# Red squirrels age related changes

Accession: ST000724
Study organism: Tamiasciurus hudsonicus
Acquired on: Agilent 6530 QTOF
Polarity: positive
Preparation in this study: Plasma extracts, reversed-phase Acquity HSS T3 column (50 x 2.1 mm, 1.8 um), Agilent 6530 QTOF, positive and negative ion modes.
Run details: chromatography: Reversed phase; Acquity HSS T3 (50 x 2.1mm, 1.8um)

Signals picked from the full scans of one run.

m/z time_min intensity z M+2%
454.293 22.21 1.3e4 - -
325.237 22.21 5.6e3 - -
576.283 22.21 4.6e3 - -
592.340 22.21 3.8e3 - -
956.650 22.21 3.5e3 - -
982.662 22.21 3.2e3 1 -
586.310 22.21 3.1e3 - -
283.263 22.22 1.0e4 1 -
507.333 22.23 1.3e4 - -
695.406 22.23 1.1e4 1 20
145.954 22.23 8.9e3 - -
297.241 22.23 5.4e3 - -
686.421 22.23 4.7e3 - -
480.344 22.23 4.3e3 - -
373.241 22.23 3.3e3 - -
687.410 22.23 3.2e3 - -
317.246 22.24 1.2e4 - -
461.323 22.24 7.4e3 1 -
448.730 22.24 5.7e3 - -
733.420 22.24 5.4e3 - -
292.655 22.24 4.9e3 - -
403.246 22.24 3.5e3 - -
551.357 22.24 1.3e4 1 -
465.098 22.24 1.2e4 1 45
394.215 22.24 1.1e4 - -
270.021 22.24 9.3e3 - -
401.129 22.24 8.0e3 1 -
71.086 22.24 4.7e3 - -
116.986 22.24 3.7e3 - -
330.021 22.24 3.6e3 - -
463.101 22.24 3.3e3 - -
477.345 22.24 3.1e3 - -
57.071 22.24 3.1e3 - -
84.960 22.25 2.3e4 - -
436.263 22.25 2.0e4 - -
74.097 22.25 1.5e4 - -
447.125 22.25 1.4e4 - -
409.241 22.25 9.3e3 - -
371.256 22.25 8.6e3 - -
186.981 22.25 8.1e3 - -
